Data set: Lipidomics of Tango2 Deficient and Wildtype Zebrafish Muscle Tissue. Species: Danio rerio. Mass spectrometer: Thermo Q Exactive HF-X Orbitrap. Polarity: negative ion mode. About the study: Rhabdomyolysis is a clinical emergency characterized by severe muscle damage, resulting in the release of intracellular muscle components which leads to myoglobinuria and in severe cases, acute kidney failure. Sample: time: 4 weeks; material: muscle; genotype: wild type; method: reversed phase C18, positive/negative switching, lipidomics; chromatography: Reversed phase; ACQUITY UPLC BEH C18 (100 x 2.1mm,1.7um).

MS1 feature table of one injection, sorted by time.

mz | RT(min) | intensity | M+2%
488.1872 | 8.99 | 3.5e5 | -
804.5573 | 9.01 | 3.1e6 | -
1173.7635 | 9.01 | 2.6e6 | -
744.4986 | 9.01 | 1.7e6 | -
724.5314 | 9.01 | 7.2e5 | -
1716.1156 | 9.01 | 6.8e5 | -
698.5140 | 9.01 | 3.6e5 | -
784.5514 | 9.03 | 1.9e6 | -
758.5377 | 9.03 | 7.4e5 | -
941.5696 | 9.03 | 7.3e5 | -
231.9318 | 9.05 | 1.5e6 | -
718.4834 | 9.05 | 1.2e6 | -
914.5486 | 9.05 | 1.2e6 | -
699.6192 | 9.05 | 6.3e5 | -
1365.9790 | 9.05 | 5.5e5 | -
465.4319 | 9.05 | 3.9e5 | -
665.6082 | 9.07 | 5.3e5 | -
203.0325 | 9.07 | 5.0e5 | -
860.6028 | 9.07 | 4.8e5 | -
819.0800 | 9.07 | 4.5e5 | -
1730.1368 | 9.07 | 4.2e5 | -
933.5525 | 9.10 | 1.2e6 | -
746.6124 | 9.10 | 1.1e6 | -
1528.0476 | 9.10 | 5.8e5 | -
683.6108 | 9.10 | 5.6e5 | -
968.5651 | 9.10 | 5.6e5 | -
581.0542 | 9.10 | 5.4e5 | -
779.6803 | 9.10 | 4.1e5 | -
550.5299 | 9.10 | 4.0e5 | -
880.5730 | 9.12 | 3.3e6 | 17
793.5060 | 9.12 | 2.7e6 | -
1175.7807 | 9.12 | 1.8e6 | 38
1516.0421 | 9.12 | 1.6e6 | 56
804.5185 | 9.12 | 1.5e6 | -
973.4434 | 9.12 | 1.3e6 | -
830.5379 | 9.12 | 7.8e5 | -
720.5916 | 9.12 | 7.7e5 | -
710.6516 | 9.12 | 7.7e5 | -
780.4831 | 9.12 | 5.4e5 | -
791.4697 | 9.12 | 4.2e5 | -
411.0060 | 9.12 | 3.4e5 | -
1578.0584 | 9.14 | 3.3e6 | -
820.5537 | 9.14 | 3.2e6 | -
854.4984 | 9.14 | 3.1e6 | -
819.5191 | 9.14 | 1.3e6 | -
853.5356 | 9.14 | 7.7e5 | -
931.4369 | 9.14 | 5.6e5 | -
786.1146 | 9.14 | 5.4e5 | -
1542.0580 | 9.16 | 2.5e6 | -
607.5693 | 9.16 | 2.0e6 | -
760.5306 | 9.16 | 1.2e6 | -
1554.0683 | 9.16 | 1.1e6 | -
327.2334 | 9.16 | 1.1e6 | -
886.4358 | 9.16 | 7.6e5 | -
439.4162 | 9.16 | 5.7e5 | -
286.9930 | 9.16 | 5.3e5 | -
1567.0634 | 9.19 | 3.1e6 | -
1566.0608 | 9.19 | 1.9e6 | -
845.5205 | 9.19 | 1.2e6 | -
279.2330 | 9.19 | 6.6e5 | -
868.5746 | 9.21 | 1.8e6 | -
721.6371 | 9.21 | 5.6e5 | -
721.4834 | 9.23 | 1.9e6 | -
435.0226 | 9.23 | 9.4e5 | -
1669.1211 | 9.23 | 9.3e5 | -
648.0474 | 9.23 | 6.2e5 | -
630.0451 | 9.23 | 5.0e5 | -
1614.1152 | 9.25 | 1.9e6 | -
892.5343 | 9.25 | 1.9e6 | -
1698.1299 | 9.25 | 1.1e6 | -
817.5232 | 9.25 | 6.8e5 | -
1638.0671 | 9.25 | 6.2e5 | -
1642.0953 | 9.27 | 3.5e6 | 60
1663.0822 | 9.27 | 2.1e6 | 63
841.5354 | 9.27 | 2.0e6 | -
1588.0972 | 9.27 | 1.7e6 | 75
747.4991 | 9.27 | 1.2e6 | -
697.5309 | 9.29 | 3.3e6 | -
757.5524 | 9.29 | 2.9e6 | -
1656.1246 | 9.29 | 2.4e6 | -
301.2175 | 9.29 | 1.8e6 | -
709.6481 | 9.29 | 1.5e6 | -
1689.0946 | 9.29 | 1.0e6 | -
796.5527 | 9.29 | 7.7e5 | -
565.5205 | 9.29 | 5.9e5 | -
730.6208 | 9.31 | 2.3e6 | -
706.4839 | 9.31 | 1.0e6 | -
1621.0993 | 9.31 | 8.7e5 | -
619.5685 | 9.31 | 6.0e5 | -
381.1336 | 9.31 | 5.9e5 | -
1580.0875 | 9.34 | 3.0e6 | -
866.5723 | 9.34 | 1.5e6 | -
719.5888 | 9.34 | 1.5e6 | -
686.4784 | 9.34 | 6.1e5 | -
809.5142 | 9.34 | 5.4e5 | -
736.5217 | 9.36 | 2.6e6 | -
676.4935 | 9.36 | 1.7e6 | -
888.5794 | 9.36 | 1.3e6 | -
1676.1403 | 9.38 | 1.2e6 | -
1598.0937 | 9.38 | 9.6e5 | -
279.2329 | 9.38 | 9.3e5 | -
606.5567 | 9.38 | 8.2e5 | -
849.5676 | 9.40 | 2.3e6 | -
697.4827 | 9.40 | 2.2e6 | -
816.5300 | 9.40 | 1.6e6 | -
1522.1237 | 9.40 | 1.3e6 | -
1530.0618 | 9.40 | 1.3e6 | -
1650.1104 | 9.40 | 1.2e6 | -
1573.0884 | 9.40 | 1.0e6 | -
869.5360 | 9.40 | 1.0e6 | -
623.5631 | 9.40 | 9.8e5 | -
792.5141 | 9.40 | 9.3e5 | -
480.3099 | 9.40 | 7.2e5 | -
826.1265 | 9.40 | 7.0e5 | -
789.5284 | 9.42 | 2.8e6 | -
817.5349 | 9.42 | 2.4e6 | 44
741.4701 | 9.42 | 2.2e6 | -
723.4997 | 9.42 | 2.1e6 | -
277.2173 | 9.42 | 2.0e6 | -
695.4674 | 9.42 | 1.5e6 | -
860.5835 | 9.42 | 1.4e6 | -
830.5362 | 9.44 | 3.4e6 | -
702.5099 | 9.44 | 2.5e6 | -
842.5737 | 9.44 | 1.5e6 | -
808.5096 | 9.44 | 1.2e6 | -
1641.0954 | 9.44 | 8.8e5 | -
1589.0690 | 9.44 | 8.4e5 | -
784.5520 | 9.46 | 3.5e6 | -
1492.0409 | 9.46 | 2.5e6 | 56
724.5306 | 9.46 | 1.8e6 | -
894.5477 | 9.46 | 1.4e6 | -
1572.0879 | 9.46 | 1.1e6 | -
229.0094 | 9.46 | 7.1e5 | -
383.3538 | 9.48 | 2.1e6 | -
724.4967 | 9.48 | 1.5e6 | -
621.5832 | 9.48 | 9.8e5 | -
608.5723 | 9.48 | 5.6e5 | -
473.2830 | 9.51 | 1.4e6 | -
1639.0829 | 9.51 | 1.2e6 | -
863.5237 | 9.51 | 8.2e5 | -
700.5371 | 9.51 | 4.9e5 | -
822.5682 | 9.53 | 3.5e6 | -
431.1201 | 9.53 | 8.2e5 | -
806.5712 | 9.55 | 2.1e6 | -
1690.1041 | 9.55 | 1.6e6 | -
1701.1547 | 9.55 | 1.3e6 | -
721.5036 | 9.55 | 1.1e6 | -
879.5027 | 9.55 | 8.5e5 | -
773.5163 | 9.57 | 2.7e6 | -
619.5686 | 9.57 | 2.1e6 | -
1673.1334 | 9.57 | 1.9e6 | -
1577.0817 | 9.57 | 1.9e6 | -
1662.1465 | 9.59 | 1.0e6 | -
918.5501 | 9.61 | 3.3e6 | -
1666.1454 | 9.61 | 3.2e6 | 68
480.3102 | 9.61 | 1.5e6 | -
637.5790 | 9.61 | 1.4e6 | -
719.4673 | 9.61 | 1.4e6 | -
1624.1316 | 9.61 | 1.2e6 | -
1579.1016 | 9.63 | 8.1e5 | -
677.6103 | 9.65 | 1.5e6 | -
775.5134 | 9.67 | 3.5e6 | -
528.2397 | 9.67 | 2.9e6 | -
700.4941 | 9.67 | 2.5e6 | -
1670.1314 | 9.67 | 2.1e6 | 74
893.5687 | 9.67 | 2.0e6 | -
486.2802 | 9.67 | 1.9e6 | -
605.5525 | 9.67 | 1.9e6 | -
1547.0846 | 9.67 | 1.8e6 | -
277.2178 | 9.67 | 1.7e6 | -
563.2290 | 9.69 | 3.4e6 | -
807.5048 | 9.69 | 3.2e6 | -
218.8937 | 9.69 | 3.1e6 | -
531.2395 | 9.69 | 2.9e6 | -
716.5700 | 9.69 | 2.8e6 | -
878.5023 | 9.69 | 2.4e6 | -
309.1747 | 9.69 | 2.2e6 | -
926.5944 | 9.69 | 1.9e6 | -
663.5942 | 9.69 | 1.7e6 | -
881.5192 | 9.69 | 1.3e6 | -
787.5703 | 9.69 | 1.1e6 | -
339.2005 | 9.69 | 8.7e5 | -
293.1797 | 9.71 | 2.5e6 | -
782.5006 | 9.71 | 2.4e6 | -
735.5835 | 9.71 | 2.3e6 | -
848.5839 | 9.71 | 1.9e6 | -
746.6092 | 9.71 | 1.8e6 | -
1648.1282 | 9.71 | 1.8e6 | -
693.6056 | 9.71 | 1.3e6 | -
620.5713 | 9.71 | 1.1e6 | -
678.6132 | 9.71 | 1.1e6 | -
721.5854 | 9.71 | 1.0e6 | -
779.5930 | 9.73 | 3.4e6 | -
719.5757 | 9.73 | 3.3e6 | -
840.4737 | 9.73 | 3.2e6 | -
231.9318 | 9.73 | 2.7e6 | -
473.2832 | 9.73 | 1.2e6 | -
1573.1209 | 9.73 | 1.2e6 | -
1556.0808 | 9.80 | 1.9e6 | -
1505.0700 | 9.80 | 1.3e6 | -
